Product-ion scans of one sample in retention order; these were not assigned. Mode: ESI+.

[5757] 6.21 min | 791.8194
1. 663.246 / 100
2. 663.217 / 50
3. 663.195 / 50
4. 537.193 / 100
5. 534.692 / 100
6. 515.224 / 100
7. 515.195 / 100
8. 280.109 / 50
9. 104.109 / 50

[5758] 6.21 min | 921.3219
1. 802.237 / 25
2. 794.340 / 38
3. 794.308 / 38
4. 794.264 / 38
5. 794.225 / 13
6. 713.178 / 25
7. 664.234 / 100
8. 537.226 / 25
9. 537.207 / 38
10. 537.177 / 25
11. 456.063 / 13
12. 104.109 / 25

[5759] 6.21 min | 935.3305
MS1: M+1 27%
1. 921.291 / 11
2. 802.304 / 11
3. 794.344 / 11
4. 794.320 / 43
5. 794.260 / 21
6. 713.170 / 21
7. 678.280 / 21
8. 678.243 / 100
9. 678.192 / 21
10. 664.216 / 11
11. 537.200 / 11
12. 537.180 / 21

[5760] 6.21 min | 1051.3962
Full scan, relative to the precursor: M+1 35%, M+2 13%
1. 1051.403 / 100
2. 794.300 / 53
3. 537.203 / 2

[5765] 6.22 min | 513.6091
1. 280.079 / 9
2. 185.073 / 9
3. 184.065 / 9
4. 126.000 / 18
5. 124.997 / 18
6. 105.109 / 100
7. 104.103 / 46
8. 87.095 / 27
9. 86.091 / 9
10. 60.076 / 9

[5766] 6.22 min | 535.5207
1. 450.057 / 100
2. 272.135 / 100
3. 258.120 / 100
4. 104.099 / 100

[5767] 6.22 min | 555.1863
1. 298.103 / 4
2. 298.072 / 100
3. 297.155 / 4
4. 297.088 / 4
5. 297.078 / 11
6. 297.061 / 26
7. 296.069 / 24
8. 280.081 / 7
9. 238.986 / 23
10. 237.999 / 7
11. 237.007 / 4
12. 236.988 / 18
13. 221.008 / 4
14. 106.104 / 4
15. 105.105 / 7
16. 104.109 / 25
17. 86.091 / 4

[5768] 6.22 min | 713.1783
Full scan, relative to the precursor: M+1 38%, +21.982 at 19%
1. 713.185 / 100
2. 610.034 / 7
3. 545.177 / 7
4. 537.213 / 7
5. 537.184 / 26
6. 456.111 / 7
7. 456.072 / 33
8. 361.208 / 20
9. 280.119 / 13
10. 280.088 / 38
11. 258.093 / 7
12. 221.008 / 7
13. 104.110 / 26

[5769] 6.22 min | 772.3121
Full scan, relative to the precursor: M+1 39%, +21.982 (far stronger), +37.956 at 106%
1. 515.208 / 100
2. 361.208 / 2
3. 258.111 / 19

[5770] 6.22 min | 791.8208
1. 663.253 / 25
2. 663.228 / 50
3. 663.195 / 25
4. 537.194 / 25
5. 534.692 / 50
6. 515.259 / 25
7. 515.227 / 100
8. 515.192 / 100
9. 515.173 / 50
10. 280.095 / 25
11. 258.099 / 50

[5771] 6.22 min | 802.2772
1. 794.316 / 80
2. 794.281 / 52
3. 553.182 / 26
4. 553.166 / 39
5. 545.213 / 13
6. 545.196 / 52
7. 545.173 / 100
8. 545.147 / 39
9. 537.207 / 26
10. 537.177 / 26
11. 537.151 / 13
12. 486.108 / 26
13. 486.089 / 26
14. 296.081 / 13
15. 296.071 / 52
16. 296.042 / 26
17. 280.088 / 26
18. 104.103 / 26

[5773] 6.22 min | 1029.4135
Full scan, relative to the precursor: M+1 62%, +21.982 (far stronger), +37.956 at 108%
1. 807.244 / 5
2. 772.339 / 57
3. 772.308 / 63
4. 772.230 / 5
5. 769.905 / 5
6. 537.194 / 5
7. 515.249 / 31
8. 515.221 / 100
9. 258.115 / 5
10. 258.097 / 5
11. 104.102 / 5

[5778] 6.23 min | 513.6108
1. 280.097 / 100
2. 280.079 / 100
3. 258.099 / 100
4. 256.096 / 100
5. 104.107 / 100

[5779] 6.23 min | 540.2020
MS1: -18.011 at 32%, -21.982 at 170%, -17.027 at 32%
1. 540.204 / 37
2. 522.204 / 25
3. 283.118 / 50
4. 283.092 / 50
5. 282.107 / 100
6. 281.095 / 50
7. 280.093 / 62
8. 258.106 / 12
9. 240.109 / 12
10. 223.011 / 12
11. 222.028 / 25
12. 222.009 / 12
13. 221.026 / 12
14. 221.016 / 37
15. 105.108 / 12
16. 104.113 / 25
17. 104.107 / 50
18. 86.099 / 12

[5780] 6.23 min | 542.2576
1. 524.174 / 20
2. 311.118 / 20
3. 258.108 / 100
4. 258.086 / 10
5. 104.103 / 10

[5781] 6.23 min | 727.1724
1. 727.172 / 100
2. 550.937 / 33
3. 538.201 / 33
4. 470.085 / 33
5. 280.093 / 67
6. 104.103 / 33

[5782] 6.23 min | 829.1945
1. 826.659 / 33
2. 572.131 / 33
3. 572.101 / 67
4. 572.080 / 67
5. 537.197 / 33
6. 280.102 / 100
7. 280.088 / 67
8. 104.110 / 67

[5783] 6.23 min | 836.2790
1. 816.268 / 33
2. 794.316 / 100
3. 794.273 / 33
4. 794.245 / 67
5. 713.242 / 33
6. 713.193 / 67
7. 713.152 / 33
8. 579.133 / 33
9. 537.181 / 67
10. 456.087 / 33
11. 361.211 / 33
12. 361.197 / 67
13. 104.112 / 67
14. 104.099 / 33
15. 86.096 / 33

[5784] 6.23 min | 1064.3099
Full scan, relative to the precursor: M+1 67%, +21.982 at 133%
1. 807.244 / 100
2. 807.220 / 100
3. 807.160 / 25
4. 794.316 / 25
5. 537.200 / 25
6. 537.181 / 25

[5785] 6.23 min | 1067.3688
1. 1067.361 / 100
2. 1064.328 / 5
3. 1064.287 / 5
4. 1064.003 / 5
5. 810.341 / 5
6. 810.281 / 52
7. 807.739 / 5
8. 794.316 / 5
9. 553.189 / 9
10. 553.169 / 14

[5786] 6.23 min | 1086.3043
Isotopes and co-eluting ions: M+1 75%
1. 829.279 / 20
2. 829.218 / 100
3. 810.285 / 20
4. 810.261 / 20
5. 810.245 / 20
6. 794.328 / 20

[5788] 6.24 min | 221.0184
1. 67.057 / 100

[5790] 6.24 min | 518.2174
1. 518.224 / 8
2. 261.120 / 61
3. 260.115 / 79
4. 259.114 / 100
5. 258.111 / 76
6. 258.082 / 17
7. 184.082 / 8
8. 127.004 / 8
9. 107.116 / 17
10. 106.114 / 25
11. 106.104 / 8
12. 105.116 / 25
13. 105.108 / 55
14. 104.108 / 79

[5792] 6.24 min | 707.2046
1. 538.208 / 25
2. 537.188 / 75
3. 456.052 / 25
4. 450.124 / 25
5. 450.088 / 75
6. 296.064 / 50
7. 296.052 / 50
8. 282.093 / 50
9. 281.105 / 25
10. 280.098 / 75
11. 258.111 / 50
12. 221.022 / 25
13. 207.192 / 25
14. 104.103 / 100
15. 86.096 / 50

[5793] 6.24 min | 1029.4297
1. 1029.440 / 84
2. 794.305 / 8
3. 772.317 / 83
4. 713.171 / 4
5. 515.202 / 100
6. 258.115 / 8

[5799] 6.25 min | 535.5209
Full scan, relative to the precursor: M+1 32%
1. 515.212 / 9
2. 280.091 / 9
3. 280.077 / 4
4. 258.111 / 100
5. 104.108 / 22

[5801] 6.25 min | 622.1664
1. 537.214 / 7
2. 537.178 / 11
3. 537.155 / 7
4. 457.070 / 4
5. 361.219 / 4
6. 361.185 / 4
7. 281.103 / 4
8. 281.094 / 4
9. 280.091 / 100
10. 221.025 / 7
11. 221.016 / 18
12. 104.103 / 18

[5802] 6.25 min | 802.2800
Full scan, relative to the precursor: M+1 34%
1. 802.278 / 100
2. 794.297 / 25
3. 697.375 / 13
4. 697.352 / 13
5. 697.026 / 13
6. 553.186 / 13
7. 553.153 / 25
8. 545.204 / 19
9. 545.161 / 25
10. 545.138 / 13
11. 538.214 / 19
12. 537.227 / 13
13. 537.165 / 13
14. 296.081 / 6
15. 296.067 / 13
16. 296.047 / 6
17. 282.105 / 6
18. 203.091 / 6

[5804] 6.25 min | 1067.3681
1. 810.266 / 100
2. 810.218 / 45
3. 553.209 / 11
4. 553.156 / 34
5. 545.187 / 11
6. 104.109 / 11
7. 104.099 / 11

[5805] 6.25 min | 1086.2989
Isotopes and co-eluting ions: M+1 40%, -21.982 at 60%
1. 1082.927 / 11
2. 1082.899 / 11
3. 829.317 / 21
4. 829.199 / 100
5. 810.270 / 11
6. 802.250 / 11
7. 572.095 / 11
8. 537.175 / 11
9. 361.193 / 11

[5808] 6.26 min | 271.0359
1. 227.040 / 100

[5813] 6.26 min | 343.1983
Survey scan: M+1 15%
1. 86.094 / 100
2. 71.075 / 16
3. 56.049 / 3

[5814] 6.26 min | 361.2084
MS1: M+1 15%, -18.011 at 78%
1. 104.106 / 100

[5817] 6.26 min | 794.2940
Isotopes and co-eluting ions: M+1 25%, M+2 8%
1. 794.294 / 100
2. 537.198 / 79
3. 361.206 / 2
4. 280.093 / 10
5. 104.108 / 4

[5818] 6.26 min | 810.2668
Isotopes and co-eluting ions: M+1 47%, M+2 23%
1. 810.266 / 41
2. 794.313 / 12
3. 794.290 / 15
4. 553.166 / 100
5. 551.443 / 2
6. 537.195 / 14
7. 529.238 / 2
8. 361.209 / 3
9. 296.067 / 49
10. 280.081 / 3
11. 272.124 / 2
12. 104.102 / 3

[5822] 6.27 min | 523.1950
1. 464.163 / 20
2. 464.130 / 60
3. 464.094 / 20
4. 369.200 / 20
5. 369.179 / 20
6. 369.165 / 20
7. 310.148 / 20
8. 310.133 / 60
9. 310.123 / 100
10. 309.129 / 20
11. 280.103 / 20
12. 280.079 / 20
13. 266.098 / 60
14. 248.067 / 20
15. 240.098 / 40
16. 104.106 / 40
17. 86.086 / 20

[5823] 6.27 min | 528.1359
1. 280.093 / 100
2. 258.122 / 2
3. 221.020 / 24
4. 104.106 / 9

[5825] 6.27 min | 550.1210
1. 550.117 / 16
2. 506.152 / 4
3. 506.114 / 4
4. 491.063 / 4
5. 293.021 / 4
6. 280.091 / 100
7. 258.109 / 31
8. 221.012 / 16
9. 112.051 / 8
10. 112.039 / 4
11. 104.120 / 4
12. 104.109 / 28

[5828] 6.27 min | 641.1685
1. 605.172 / 11
2. 545.187 / 34
3. 545.158 / 17
4. 545.151 / 17
5. 486.109 / 11
6. 486.081 / 11
7. 387.396 / 6
8. 384.095 / 6
9. 384.060 / 100
10. 383.063 / 11
11. 369.195 / 6
12. 325.014 / 6
13. 324.987 / 22
14. 296.060 / 6
15. 280.110 / 17
16. 280.091 / 22
17. 104.115 / 6
18. 104.103 / 11

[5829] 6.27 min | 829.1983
1. 829.199 / 100
2. 826.604 / 2
3. 572.105 / 14
4. 572.065 / 5
5. 564.133 / 2
6. 545.141 / 2
7. 537.234 / 2
8. 537.201 / 7
9. 280.103 / 10
10. 221.023 / 2
11. 104.112 / 2
12. 104.103 / 5

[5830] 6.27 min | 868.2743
1. 868.277 / 100
2. 829.208 / 17
3. 829.171 / 17
4. 611.209 / 9
5. 611.185 / 35
6. 611.115 / 17
7. 537.217 / 17
8. 537.169 / 9
9. 280.100 / 9
10. 280.084 / 17
11. 104.105 / 17

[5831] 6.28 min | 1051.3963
1. 1051.396 / 100
2. 1048.204 / 1
3. 1048.154 / 1
4. 1048.049 / 1
5. 794.385 / 4
6. 794.298 / 55
7. 791.840 / 1
8. 537.188 / 3
9. 537.169 / 1
10. 280.100 / 1
11. 280.091 / 1

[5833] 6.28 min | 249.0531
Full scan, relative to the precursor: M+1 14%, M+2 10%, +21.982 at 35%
1. 203.047 / 29
2. 162.024 / 15
3. 157.047 / 9
4. 146.035 / 16
5. 144.013 / 17
6. 129.001 / 5
7. 128.023 / 6
8. 116.018 / 58
9. 100.023 / 100
10. 88.042 / 10
11. 88.022 / 5
12. 86.992 / 6
13. 85.015 / 4
14. 76.041 / 5
15. 73.011 / 3
16. 58.996 / 28
17. 56.051 / 5
18. 42.035 / 5

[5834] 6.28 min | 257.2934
1. 184.073 / 33
2. 124.994 / 33
3. 116.012 / 33
4. 110.075 / 67
5. 104.108 / 100
6. 100.014 / 33
7. 86.095 / 67
8. 58.990 / 33
9. 58.064 / 33

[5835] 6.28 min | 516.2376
1. 516.239 / 4
2. 259.117 / 87
3. 258.113 / 100
4. 257.308 / 3
5. 105.109 / 25
6. 104.110 / 45

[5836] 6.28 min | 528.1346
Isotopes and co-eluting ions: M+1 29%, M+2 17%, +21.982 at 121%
1. 280.096 / 100
2. 259.108 / 3
3. 258.111 / 3
4. 221.014 / 22
5. 104.105 / 13

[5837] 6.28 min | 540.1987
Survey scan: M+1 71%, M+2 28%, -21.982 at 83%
1. 522.202 / 40
2. 463.116 / 40
3. 368.199 / 40
4. 309.127 / 20
5. 283.090 / 80
6. 282.100 / 80
7. 281.101 / 100
8. 280.112 / 20
9. 280.089 / 60
10. 280.077 / 40
11. 224.033 / 40
12. 223.024 / 60
13. 222.016 / 20
14. 221.037 / 40
15. 221.018 / 40
16. 105.108 / 20
17. 104.110 / 60
18. 86.092 / 20

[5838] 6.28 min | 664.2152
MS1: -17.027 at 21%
1. 664.221 / 48
2. 545.148 / 12
3. 544.187 / 12
4. 537.201 / 81
5. 456.082 / 36
6. 456.055 / 12
7. 407.141 / 12
8. 407.110 / 48
9. 407.076 / 12
10. 361.214 / 12
11. 296.072 / 12
12. 280.086 / 100
13. 221.018 / 12
14. 104.102 / 24

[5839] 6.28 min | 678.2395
1. 559.185 / 8
2. 545.171 / 15
3. 537.243 / 8
4. 537.217 / 57
5. 537.188 / 51
6. 500.081 / 8
7. 456.091 / 8
8. 456.073 / 22
9. 456.052 / 8
10. 421.179 / 8
11. 421.141 / 67
12. 361.211 / 15
13. 282.093 / 8
14. 281.087 / 8
15. 280.091 / 100
16. 258.102 / 8
17. 207.196 / 8
18. 104.105 / 30

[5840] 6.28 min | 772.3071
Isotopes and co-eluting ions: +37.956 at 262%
1. 515.205 / 100
2. 515.119 / 4
3. 515.094 / 4
4. 513.599 / 4
5. 361.203 / 13
6. 280.091 / 9
7. 258.134 / 4
8. 258.116 / 21
9. 258.095 / 13
10. 104.110 / 4
11. 104.100 / 9

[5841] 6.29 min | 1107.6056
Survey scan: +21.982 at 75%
1. 1107.617 / 100
2. 1104.098 / 2
3. 515.196 / 2

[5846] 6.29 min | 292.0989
1. 169.062 / 15
2. 168.058 / 15
3. 162.070 / 29
4. 146.048 / 29
5. 131.056 / 44
6. 130.053 / 44
7. 122.053 / 15
8. 117.077 / 29
9. 117.062 / 15
10. 116.103 / 15
11. 116.072 / 73
12. 106.064 / 15
13. 104.106 / 15
14. 85.045 / 59
15. 84.043 / 100

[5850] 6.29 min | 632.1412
1. 473.137 / 51
2. 473.125 / 100
3. 473.104 / 78
4. 473.076 / 13
5. 467.020 / 13
6. 455.089 / 13
7. 384.076 / 25
8. 384.065 / 25
9. 375.203 / 64
10. 298.070 / 51
11. 298.050 / 64
12. 298.024 / 13
13. 295.086 / 13
14. 280.093 / 51
15. 280.072 / 25
16. 280.027 / 13
17. 258.116 / 97
18. 104.112 / 25

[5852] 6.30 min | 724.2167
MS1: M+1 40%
1. 724.217 / 43
2. 559.171 / 11
3. 537.243 / 11
4. 537.224 / 22
5. 537.201 / 69
6. 467.141 / 57
7. 467.092 / 33
8. 280.100 / 100
9. 280.081 / 97
10. 104.110 / 33

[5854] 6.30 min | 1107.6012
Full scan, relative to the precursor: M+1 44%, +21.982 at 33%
1. 280.093 / 100

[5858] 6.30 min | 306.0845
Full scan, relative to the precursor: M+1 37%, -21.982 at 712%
1. 247.024 / 100
2. 247.004 / 50
3. 143.028 / 50
4. 86.094 / 50

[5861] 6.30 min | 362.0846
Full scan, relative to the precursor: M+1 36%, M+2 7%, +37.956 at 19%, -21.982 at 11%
1. 362.080 / 29
2. 344.089 / 18
3. 344.063 / 68
4. 284.999 / 35
5. 280.081 / 23
6. 267.000 / 12
7. 266.989 / 18
8. 266.094 / 12
9. 221.012 / 39
10. 198.966 / 12
11. 184.073 / 12
12. 166.057 / 32
13. 105.111 / 34
14. 104.103 / 100
15. 86.093 / 79
16. 71.074 / 18
17. 60.079 / 12
18. 58.066 / 6

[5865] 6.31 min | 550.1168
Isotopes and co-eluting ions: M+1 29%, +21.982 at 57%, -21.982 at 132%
1. 550.120 / 15
2. 506.120 / 5
3. 377.089 / 5
4. 295.105 / 5
5. 293.023 / 5
6. 280.091 / 100
7. 258.125 / 28
8. 258.102 / 20
9. 249.018 / 5
10. 221.008 / 15
11. 112.054 / 15
12. 112.046 / 10
13. 104.112 / 15
14. 104.103 / 25

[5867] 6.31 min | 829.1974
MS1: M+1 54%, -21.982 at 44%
1. 572.125 / 75
2. 572.081 / 50
3. 537.217 / 50
4. 361.201 / 25
5. 280.093 / 100
6. 280.070 / 25
7. 104.105 / 25

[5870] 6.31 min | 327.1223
1. 268.122 / 33
2. 195.089 / 100
3. 177.028 / 33
4. 155.074 / 33
5. 149.082 / 33
6. 135.031 / 33
7. 116.068 / 33
8. 98.986 / 67
9. 98.976 / 33
10. 77.038 / 33
11. 70.064 / 33

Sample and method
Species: Homo sapiens
Mass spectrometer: ABI Sciex 6600 TripleTOF
Sample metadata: genotype: circLARP2 knockout; material: Cultured cells; strain: PLC/PRF/5 (PLC) hepatocellular carcinoma cell line; chromatography: HILIC; ACQUITY UPLC BEH Amide (100 x 2.1mm,1.7um)
Study: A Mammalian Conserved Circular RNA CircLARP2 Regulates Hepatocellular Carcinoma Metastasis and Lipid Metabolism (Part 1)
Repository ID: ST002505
